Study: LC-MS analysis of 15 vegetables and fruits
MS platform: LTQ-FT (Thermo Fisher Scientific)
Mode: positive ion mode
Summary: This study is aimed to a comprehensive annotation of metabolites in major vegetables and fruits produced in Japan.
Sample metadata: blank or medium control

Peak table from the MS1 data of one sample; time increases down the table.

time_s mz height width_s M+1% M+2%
5993 655.579 4.1e3 61 - -
5995 547.601 5.2e3 86 - -
5995 279.159 4.0e3 37 - -
5995 920.546 3.8e3 31 - -
5997 939.868 4.0e3 84 - -
6000 1104.651 5.8e3 59 - -
6000 536.274 3.2e3 78 - -
6002 341.251 5.3e3 87 - -
6002 502.131 5.1e3 53 - -
6002 380.932 3.9e3 46 - -
6004 328.275 7.6e3 83 - -
6004 512.416 7.0e3 22 32 -
6004 552.329 5.6e3 35 - -
6004 581.402 5.5e3 9 - -
6004 520.582 3.2e3 48 - -
6006 475.354 3.5e3 26 - -
6006 495.390 3.4e3 26 - -
6006 953.836 3.2e3 24 - -
6006 667.585 3.1e3 76 - -
6008 552.349 7.5e3 15 - -
6011 441.889 6.5e3 17 - -
6011 640.606 4.7e3 17 - -
6011 844.081 3.8e3 41 - -
6011 458.278 3.6e3 30 - -
6011 496.421 3.5e3 26 - -
6011 630.457 3.4e3 19 - -
6013 849.744 5.4e3 58 - -
6013 380.926 4.3e3 34 - -
6013 568.333 4.0e3 28 - -
6013 690.391 3.1e3 21 - -
6015 468.390 8.0e3 17 - -
6015 350.267 6.8e3 15 - -
6015 343.266 4.6e3 19 - -
6015 468.281 4.5e3 43 - -
6015 451.363 4.3e3 15 - -
6015 500.270 3.9e3 17 - -
6015 450.270 3.9e3 56 - -
6017 480.319 8.2e3 13 - -
6017 502.152 5.9e3 17 - -
6017 249.206 5.6e3 13 - -
6017 564.882 4.0e3 69 - -
6017 544.297 3.4e3 19 - -
6017 536.306 3.4e3 19 - -
6017 720.563 3.4e3 26 - -
6017 470.260 3.3e3 41 - -
6019 441.872 6.0e3 38 - -
6019 328.280 3.4e3 26 - -
6019 688.574 3.2e3 35 - -
6019 1253.155 3.2e3 52 - -
6021 1104.674 7.5e3 21 - -
6021 502.143 7.2e3 13 - -
6021 380.936 6.1e3 60 - -
6021 642.631 5.7e3 184 - -
6021 849.761 5.5e3 23 - -
6021 920.571 5.1e3 23 - -
6021 356.361 4.5e3 21 - -
6021 676.375 4.3e3 11 - -
6021 641.558 4.3e3 22 57 -
6021 596.328 4.1e3 47 - -
6021 548.613 3.4e3 43 - -
6023 249.206 7.0e3 15 - -
6023 198.185 4.4e3 17 - -
6023 542.318 4.1e3 58 - -
6025 438.379 6.9e3 21 36 -
6025 424.363 6.2e3 13 - -
6025 702.538 6.1e3 36 - -
6025 816.586 5.4e3 13 - -
6025 343.266 5.2e3 30 - -
6025 407.337 5.0e3 13 - -
6025 526.323 3.8e3 41 - -
6025 570.312 3.2e3 60 - -
6028 328.275 6.9e3 26 - -
6028 440.268 5.7e3 36 - -
6028 441.877 5.0e3 45 - -
6028 458.279 4.2e3 89 - -
6028 284.294 3.6e3 47 - -
6028 598.344 3.5e3 78 - -
6028 483.070 3.2e3 95 - -
6030 394.353 6.4e3 11 - -
6030 953.859 5.9e3 30 - -
6030 408.277 4.1e3 34 - -
6030 422.239 3.5e3 32 - -
6030 639.537 3.4e3 56 - -
6032 526.025 8.2e3 22 - -
6032 441.864 4.2e3 17 - -
6032 472.257 3.5e3 34 - -
6032 508.312 3.4e3 52 - -
6032 392.264 3.3e3 43 - -
6032 454.265 3.2e3 51 - -
6034 350.327 4.7e3 41 - -
6034 920.538 4.0e3 24 - -
6034 713.575 3.9e3 47 - -
6034 703.542 3.4e3 41 - -
6036 249.206 7.2e3 19 - -
6036 394.353 5.3e3 15 - -
6036 267.268 4.2e3 30 - -
6036 581.438 3.7e3 13 - -
6038 553.432 5.9e3 78 - -
6038 283.282 4.0e3 11 - -
6038 628.500 3.7e3 51 - -
6038 790.591 3.2e3 47 - -
6040 441.878 7.7e3 11 - -
6040 409.148 6.7e3 37 - -
6040 849.748 6.4e3 26 - -
6040 380.931 6.3e3 19 - -
6040 920.556 5.7e3 30 - -
6040 329.288 5.6e3 30 - -
6040 198.185 5.6e3 19 - -
6040 615.488 5.0e3 36 - -
6040 658.571 4.1e3 52 - -
6040 738.574 3.9e3 56 - -
6040 580.334 3.8e3 47 - -
6040 531.387 3.3e3 15 - -
6043 1380.796 8.0e3 43 - -
6043 1104.654 7.4e3 34 - -
6043 509.405 7.3e3 17 - -
6043 671.544 6.2e3 22 - -
6043 540.447 6.2e3 40 - -
6043 789.050 6.0e3 43 - -
6043 364.342 5.8e3 105 - -
6043 424.254 4.2e3 52 - -
6043 586.344 4.1e3 43 - -
6043 564.338 3.5e3 26 - -
6043 472.258 3.3e3 26 - -
6045 344.316 7.2e3 9 - -
6045 654.541 5.0e3 141 - -
6045 597.457 4.4e3 39 - -
6045 514.286 3.7e3 58 - -
6045 642.370 3.2e3 41 - -
6045 628.354 3.2e3 19 - -
6045 717.535 3.1e3 42 - -
6047 527.436 5.8e3 24 - -
6047 480.281 5.7e3 22 - -
6047 408.278 5.6e3 26 - -
6047 409.137 5.6e3 26 - -
6047 407.280 5.1e3 19 - -
6047 488.271 3.9e3 60 - -
6047 472.275 3.8e3 62 - -
6047 582.349 3.2e3 45 - -
6049 502.123 6.4e3 11 - -
6049 746.564 4.5e3 60 - -
6049 1112.779 4.2e3 17 - -
6049 644.572 4.2e3 28 - -
6049 614.339 3.9e3 74 - -
6049 618.334 3.7e3 11 - -
6049 754.922 3.6e3 51 - -
6049 675.553 3.5e3 13 - -
6049 630.494 3.5e3 54 - -
6049 414.232 3.3e3 11 - -
6049 452.286 3.2e3 54 - -
6051 562.307 3.2e3 24 - -
6053 953.862 8.0e3 32 - -
6053 502.130 6.6e3 47 - -
6053 496.421 6.5e3 24 - -
6053 440.268 5.9e3 52 - -
6053 426.288 5.8e3 113 - -
6053 381.112 3.7e3 19 - -
6053 955.868 3.4e3 24 - -
6056 584.474 7.0e3 33 - -
6056 669.602 6.2e3 17 - -
6056 752.554 5.6e3 65 - -
6056 284.295 4.2e3 44 - -
6056 468.281 4.2e3 17 - -
6058 465.379 7.7e3 24 - -
6058 670.172 7.4e3 9 - -
6058 328.275 7.1e3 35 - -
6058 198.185 5.2e3 46 - -
6058 524.307 4.1e3 60 - -
6060 409.157 7.5e3 13 - -
6060 421.352 6.0e3 24 - -
6060 356.361 4.7e3 17 - -
6060 486.291 3.2e3 67 - -
6062 674.463 8.3e3 9 55 -
6062 1104.685 7.7e3 22 - -
6062 441.895 6.6e3 11 - -
6062 672.799 5.8e3 307 - -
6062 310.311 3.5e3 37 - -
6064 438.379 7.9e3 37 - -
6064 380.937 7.7e3 15 - -
6064 1353.987 6.4e3 209 - -
6064 738.575 6.3e3 11 - -
6064 849.763 5.8e3 24 - -
6064 920.572 5.6e3 17 - -
6064 845.073 5.5e3 181 - -
6064 482.260 4.9e3 58 - -
6064 1227.413 4.2e3 17 - -
6064 401.290 4.1e3 93 - -
6064 267.268 4.0e3 39 - -
6064 615.088 3.5e3 55 - -
6064 776.234 3.5e3 52 - -
6066 452.395 6.0e3 46 - -
6066 966.824 5.1e3 27 - -
6066 613.515 3.6e3 29 - -
6066 546.313 3.4e3 27 - -
6068 953.845 7.3e3 16 - -
6068 598.560 5.7e3 18 - -
6068 421.353 4.6e3 24 - -
6068 574.307 4.4e3 95 - -
6068 430.089 3.8e3 18 - -
6068 614.464 3.5e3 57 - -
